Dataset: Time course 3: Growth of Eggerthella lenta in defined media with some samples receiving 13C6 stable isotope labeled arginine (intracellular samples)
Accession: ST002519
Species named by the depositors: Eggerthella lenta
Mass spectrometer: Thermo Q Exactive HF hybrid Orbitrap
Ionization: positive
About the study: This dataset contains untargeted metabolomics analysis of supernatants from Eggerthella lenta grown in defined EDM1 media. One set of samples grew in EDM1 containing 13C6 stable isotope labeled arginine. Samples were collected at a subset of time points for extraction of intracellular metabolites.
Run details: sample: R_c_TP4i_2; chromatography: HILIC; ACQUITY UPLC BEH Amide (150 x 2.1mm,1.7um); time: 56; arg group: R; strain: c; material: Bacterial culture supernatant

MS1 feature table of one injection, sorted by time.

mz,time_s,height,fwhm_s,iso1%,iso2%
566.889,460,2.0e5,5,-,-
229.025,460,1.5e5,6,-,-
180.075,460,1.0e5,7,-,-
304.060,460,6.4e4,2,-,-
634.876,460,6.4e4,5,-,-
635.947,460,6.0e4,3,-,-
702.864,460,5.6e4,3,-,-
119.086,460,4.9e4,8,-,-
277.098,460,4.8e4,4,-,-
220.167,461,8.0e4,10,-,-
569.975,461,7.8e4,5,-,-
116.422,461,2.5e5,4,-,-
115.720,461,2.2e5,3,-,-
230.038,461,2.1e5,6,-,-
366.013,461,1.8e5,5,-,-
501.988,461,1.5e5,5,-,-
157.097,461,7.2e4,10,-,-
567.959,461,7.0e4,7,-,-
639.033,461,6.4e4,3,-,-
637.963,461,4.3e4,4,-,-
71.069,462,5.0e5,3,8,8
298.025,462,4.8e5,6,-,-
431.985,462,2.6e5,5,-,-
367.083,462,2.3e5,3,-,-
499.972,462,2.1e5,4,-,-
434.000,462,2.0e5,5,-,-
433.055,462,2.0e5,5,-,-
435.071,462,1.9e5,3,-,-
165.132,462,1.7e5,7,-,-
501.042,462,1.6e5,4,-,-
311.233,462,1.4e5,5,-,-
503.058,462,1.1e5,6,-,-
185.115,462,8.6e4,7,-,-
572.115,462,7.1e4,4,-,-
94.065,462,6.5e4,8,-,-
573.061,462,6.0e4,6,-,-
369.099,462,5.0e4,4,-,-
640.103,462,4.5e4,4,-,-
230.086,462,4.3e4,6,-,-
70.076,462,4.1e4,7,-,-
365.068,462,3.0e5,3,-,-
329.153,462,2.1e5,7,-,-
104.071,462,2.0e5,42,-,-
571.045,462,1.4e5,3,-,-
502.113,462,1.3e5,2,-,-
331.169,462,1.2e5,7,-,-
215.104,462,9.7e4,13,-,-
91.054,462,6.9e4,5,-,-
233.124,462,6.8e4,10,-,-
197.167,462,6.6e4,10,-,-
569.029,462,6.1e4,3,-,-
225.134,462,5.7e4,5,-,-
170.118,462,5.5e4,9,-,-
200.074,462,5.1e4,4,-,-
120.104,463,3.4e5,46,-,-
434.125,463,3.4e5,3,-,-
436.141,463,2.1e5,4,-,-
412.144,463,1.4e5,2,-,-
87.100,463,1.3e5,31,-,-
504.128,463,1.3e5,3,-,-
167.154,463,9.6e4,6,-,-
71.062,463,7.6e4,4,-,-
438.157,463,7.1e4,3,-,-
90.092,463,6.3e4,7,-,-
214.204,463,5.2e4,21,-,-
138.053,464,4.6e5,4,-,-
297.080,464,3.3e5,4,-,-
98.060,464,1.3e5,7,-,-
77.039,464,6.1e5,17,-,-
214.146,464,3.0e5,10,-,-
214.030,464,2.1e5,12,-,-
95.049,465,2.0e5,21,-,-
130.098,465,8.7e4,32,-,-
90.055,466,3.6e5,6,-,-
60.045,466,2.5e5,12,-,-
102.128,466,1.5e5,105,-,-
181.139,466,1.3e5,5,-,-
117.102,466,9.4e4,110,-,-
165.064,466,7.4e4,4,-,-
250.178,466,6.9e4,17,-,-
170.129,466,5.0e4,15,-,-
214.149,466,2.9e5,12,10,-
88.076,466,1.8e5,6,-,-
216.923,466,8.5e4,11,-,-
252.045,466,8.3e4,13,-,-
113.107,466,6.6e4,28,-,-
229.155,467,1.0e5,6,-,-
164.930,467,7.1e4,17,-,-
158.019,467,5.5e4,33,-,-
127.087,467,5.4e4,20,-,-
75.100,467,2.3e5,8,-,-
214.123,467,5.6e4,7,-,-
80.948,467,4.9e4,13,-,-
158.035,467,4.0e4,7,-,-
148.043,468,1.5e5,4,-,-
243.942,468,5.9e4,12,-,-
239.994,468,3.9e4,10,-,-
172.133,469,6.2e4,43,-,-
198.196,469,5.5e4,5,-,-
116.107,469,5.4e4,10,-,-
372.882,469,5.3e4,10,-,-
218.153,469,4.7e4,10,-,-
95.049,469,2.2e5,7,9,-
90.055,470,4.4e5,5,-,-
214.071,470,2.5e5,27,-,-
120.066,470,2.4e5,16,-,-
259.148,470,2.0e5,53,-,-
111.092,470,1.5e5,27,-,-
231.111,470,1.2e5,7,-,-
231.103,470,6.9e4,23,-,-
128.107,470,4.9e4,53,-,-
157.134,470,4.4e4,23,-,-
274.274,470,4.1e4,6,-,-
196.162,471,2.2e5,28,-,-
197.168,471,7.4e4,10,-,-
196.220,471,5.9e4,17,-,-
213.974,471,4.4e4,15,-,-
157.084,471,6.9e4,17,-,-
148.097,472,5.2e5,6,-,-
215.105,472,1.1e5,11,-,-
132.108,472,5.7e4,10,-,-
304.894,472,1.2e5,15,-,-
118.067,472,6.5e4,8,-,-
121.084,472,5.1e4,8,-,-
127.050,472,3.9e4,5,-,-
78.042,473,5.4e4,10,-,-
238.908,473,4.2e4,6,-,-
120.104,474,2.4e5,6,-,-
88.076,474,2.1e5,16,-,-
171.186,474,1.7e5,3,-,-
231.091,474,9.0e4,7,-,-
214.977,474,7.7e4,18,-,-
118.069,474,5.3e4,9,-,-
90.055,474,4.1e5,7,-,-
75.100,474,2.4e5,10,-,-
215.105,474,1.1e5,5,-,-
73.076,474,9.9e4,26,-,-
107.967,474,9.5e4,18,-,-
119.086,474,7.0e4,22,-,-
64.016,475,1.3e5,17,-,-
214.057,475,9.7e4,12,-,-
99.055,475,4.4e4,8,-,-
277.910,475,3.9e4,9,-,-
214.119,476,1.1e5,9,-,-
214.133,476,5.2e4,2,-,-
134.081,476,4.6e4,9,-,-
139.050,476,4.6e4,18,-,-
214.149,476,2.9e5,4,-,-
214.028,476,1.8e5,5,-,-
196.184,476,7.1e4,11,-,-
162.907,476,7.1e4,22,-,-
77.037,476,7.0e4,5,-,-
214.050,476,4.9e4,2,-,-
234.115,477,6.5e4,33,-,-
214.109,478,3.2e5,12,13,-
198.195,478,6.6e4,12,-,-
239.106,478,6.4e4,2,-,-
142.098,478,4.4e4,4,-,-
195.123,478,4.4e4,25,-,-
218.153,478,4.1e4,14,-,-
116.076,478,3.8e4,13,-,-
214.145,478,2.6e5,4,-,-
169.088,478,9.2e4,5,-,-
213.208,478,7.7e4,4,-,-
214.122,478,6.7e4,4,-,-
171.101,478,6.6e4,7,-,-
124.076,478,5.9e4,10,-,-
169.083,478,5.3e4,4,-,-
196.118,478,5.0e4,4,-,-
169.109,478,4.7e4,5,-,-
166.098,478,4.5e4,26,-,-
209.946,478,4.3e4,20,-,-
213.868,478,3.9e4,15,-,-
74.098,479,6.7e4,11,-,-
214.130,479,5.1e4,12,-,-
95.049,480,2.5e5,16,-,-
214.138,480,4.6e4,9,-,-
132.076,480,4.3e4,2,-,-
214.060,480,8.4e4,17,-,-
562.344,481,4.4e4,14,-,-
220.170,481,4.1e4,17,-,-
198.177,481,2.5e5,29,-,-
134.060,481,2.2e5,10,-,-
189.124,481,2.0e5,2,-,-
134.019,481,1.3e5,3,-,-
132.077,481,1.3e5,2,-,-
215.104,481,1.0e5,9,-,-
170.096,481,8.7e4,24,-,-
113.964,481,6.4e4,7,-,-
78.042,481,5.2e4,7,-,-
200.074,481,5.2e4,37,-,-
151.087,481,5.1e4,7,-,-
158.035,481,4.4e4,10,-,-
453.786,481,4.2e4,7,-,-
211.962,482,9.8e4,4,-,-
227.220,482,4.0e4,20,-,-
60.045,483,2.7e5,10,-,-
214.126,483,7.6e4,3,-,-
214.048,483,6.1e4,9,-,-
214.133,483,4.3e4,4,-,-
214.055,483,8.2e4,8,-,-
147.077,484,8.2e4,5,-,-
118.069,484,4.5e4,12,-,-
90.055,485,5.3e5,4,-,-
214.071,485,3.8e5,4,-,-
214.033,485,3.4e5,26,-,-
105.045,485,1.6e5,25,-,-
494.812,485,1.3e5,11,-,-
213.208,485,7.1e4,5,-,-
60.056,485,6.8e4,46,-,-
214.977,485,6.5e4,5,-,-
214.212,485,5.4e4,15,-,-
209.092,485,4.9e4,8,-,-
371.316,485,3.9e4,26,-,-
111.092,486,1.2e5,35,-,-
214.056,486,8.1e4,5,-,-
89.060,486,7.4e4,23,-,-
139.050,486,5.8e4,9,-,-
155.118,486,5.7e4,13,-,-
214.122,487,8.0e4,4,-,-
214.029,488,1.7e5,3,-,-
196.156,488,9.0e4,16,-,-
118.067,488,6.8e4,14,-,-
118.089,488,6.8e4,5,-,-
195.124,488,5.7e4,9,-,-
216.073,488,4.5e4,5,-,-
139.963,488,4.4e4,9,-,-
277.910,488,4.1e4,7,-,-
120.103,488,3.0e5,14,-,-
198.195,488,6.0e4,18,-,-
215.077,488,4.9e4,5,-,-
214.040,488,4.6e4,5,-,-
138.995,488,4.0e4,23,-,-
214.049,489,6.5e4,8,-,-
74.099,489,4.3e4,4,-,-
214.112,490,1.8e5,10,-,-
199.131,490,1.1e5,2,-,-
259.176,490,7.9e4,5,-,-
213.968,490,4.4e4,10,-,-
146.027,491,3.7e5,5,-,-
163.054,491,3.3e5,4,-,-
120.089,491,2.1e5,3,-,-
120.040,491,2.0e5,2,-,-
129.102,491,1.8e5,6,-,-
249.017,491,1.6e5,5,-,-
128.071,491,1.2e5,105,-,-
189.123,491,8.6e4,3,-,-
129.066,491,8.3e4,6,-,-
307.125,491,7.6e4,2,-,-
100.022,491,7.5e4,3,-,-
132.066,491,6.8e4,7,-,-
119.086,491,6.7e4,9,-,-
158.097,491,5.4e4,54,-,-
609.061,491,4.2e4,4,-,-
120.060,491,3.4e5,3,-,-
411.094,491,3.0e5,4,-,-
120.074,491,2.6e5,3,-,-
293.043,491,2.5e5,6,-,-
120.056,491,2.0e5,3,-,-
214.116,491,1.7e5,23,-,-
433.076,491,1.5e5,5,-,-
456.066,491,1.2e5,6,-,-
607.061,491,6.9e4,5,-,-
217.098,491,6.9e4,100,-,-
292.035,491,5.9e4,6,-,-
606.054,491,4.0e4,3,-,-
103.054,491,3.9e4,23,-,-
84.045,492,5.8e5,4,-,-
412.102,492,3.8e5,5,17,39
434.084,492,3.7e5,6,17,41
112.087,492,3.2e5,5,-,-
175.108,492,3.0e5,3,-,-
304.036,492,1.6e5,4,-,-
333.148,492,1.2e5,4,-,-
158.021,492,1.1e5,5,-,-
120.436,492,8.2e4,3,-,-
165.090,492,8.0e4,3,-,-
119.697,492,7.9e4,4,-,-
103.052,492,6.5e4,3,-,-
282.975,492,5.2e4,6,-,-
304.958,492,4.6e4,10,-,-
75.057,492,4.6e4,3,-,-
214.064,492,1.5e5,21,-,-
92.037,492,1.3e5,15,-,-
102.060,492,1.1e5,3,-,-
95.060,492,6.2e4,6,-,-
204.991,493,1.7e5,6,-,-
146.081,493,1.3e5,50,-,-
305.070,493,1.1e5,8,-,-
203.983,493,4.0e4,5,-,-
70.065,494,4.4e5,10,-,-
315.025,494,1.8e5,7,-,-
279.182,494,1.5e5,3,-,-
61.040,494,1.5e5,37,-,-
173.092,494,1.1e5,3,-,-
214.977,494,1.0e5,5,-,-
125.071,494,9.1e4,101,-,-
156.077,494,7.7e4,6,-,-
585.079,494,7.2e4,5,-,-
204.111,494,6.9e4,4,-,-
218.212,494,5.0e4,21,-,-
106.050,494,4.9e4,11,-,-
99.092,494,4.7e4,15,-,-
182.190,494,4.6e4,18,-,-
126.055,494,4.5e4,30,-,-
178.035,494,4.4e4,31,-,-
391.020,494,3.9e4,6,-,-
181.139,494,3.7e5,8,-,-
60.045,494,3.0e5,16,-,-
88.076,494,2.1e5,19,-,-
196.178,494,1.8e5,11,-,-
214.972,494,1.5e5,19,-,-
86.060,494,1.4e5,27,-,-
182.082,494,1.4e5,7,-,-
106.086,494,1.3e5,21,-,-
180.160,494,1.2e5,31,-,-
184.072,494,1.1e5,4,-,-
229.130,494,9.1e4,3,-,-
175.119,494,9.0e4,8,-,-
138.114,494,8.6e4,7,-,-
96.044,494,8.0e4,65,-,-
140.095,494,7.3e4,3,-,-
371.316,494,4.7e4,70,-,-
116.090,494,4.6e4,12,-,-
165.064,494,4.2e4,4,-,-
215.035,494,4.0e4,40,-,-
122.081,495,2.6e5,10,-,-
125.107,495,1.0e5,102,-,-
213.207,495,8.5e4,4,-,-
116.073,495,5.2e4,5,-,-
293.944,495,4.9e4,9,-,-
196.118,495,6.1e4,9,-,-
87.092,496,3.8e5,4,-,-
95.049,496,2.4e5,8,-,-
148.043,496,2.1e5,3,-,-
219.991,496,1.3e5,7,-,-
143.118,496,3.9e4,40,-,-
227.220,496,3.9e4,10,-,-
70.065,497,3.5e5,6,-,-
135.081,497,9.0e4,78,-,-
132.108,497,6.7e4,26,-,-
250.178,497,6.4e4,16,-,-
140.144,497,1.5e5,2,-,-
241.972,497,1.0e5,9,-,-
159.027,497,5.4e4,16,-,-
158.167,497,4.4e4,3,-,-
196.180,498,2.3e5,47,-,-
257.125,498,1.3e5,3,-,-
198.196,498,9.2e4,16,-,-
197.168,498,8.5e4,8,-,-
119.086,498,6.7e4,6,-,-
158.035,498,6.2e4,11,-,-
136.022,498,5.8e4,40,-,-
263.955,498,4.7e4,7,-,-
90.055,500,4.6e5,4,-,-
87.092,500,3.8e5,2,-,-
95.049,500,2.4e5,4,-,-
175.108,500,1.0e5,2,-,-
159.121,500,6.6e4,32,-,-
200.164,500,5.8e4,74,-,-
195.123,500,5.3e4,10,-,-
142.098,500,4.3e4,4,-,-
198.177,501,2.5e5,13,-,-
60.045,501,2.3e5,2,-,-
216.073,501,5.2e4,8,-,-
139.963,501,4.6e4,19,-,-
106.050,501,4.5e4,6,-,-
228.232,501,4.2e4,15,-,-
196.162,502,2.3e5,15,-,-
247.129,502,1.3e5,3,-,-
121.065,502,6.6e4,22,-,-
70.065,502,2.8e5,4,-,-
74.060,502,2.4e5,4,-,-
119.086,502,6.4e4,4,-,-
218.153,502,4.1e4,22,-,-
90.055,503,4.4e5,4,-,-
247.141,503,1.6e5,5,-,-
216.081,503,1.2e5,12,-,-
365.106,503,1.1e5,3,-,-
139.050,503,5.5e4,8,-,-
196.152,503,5.5e4,10,-,-
304.894,503,4.8e4,11,-,-
214.070,504,3.1e5,10,-,-
101.079,504,1.1e5,103,-,-
196.156,504,9.8e4,24,-,-
214.057,504,8.6e4,6,-,-
90.977,504,6.6e4,16,-,-
148.112,504,4.9e4,29,-,-
199.975,504,4.1e4,16,-,-
60.045,504,3.3e5,9,-,-
95.049,504,2.8e5,6,-,-
105.045,504,1.8e5,27,-,-
214.140,504,7.1e4,5,-,-
195.123,504,4.3e4,6,-,-
220.170,505,4.0e4,14,-,-
180.990,505,4.0e4,19,-,-
198.181,506,1.7e5,12,-,-
214.060,506,1.2e5,13,-,-
196.166,506,4.0e5,11,-,-
87.092,506,3.3e5,3,-,-
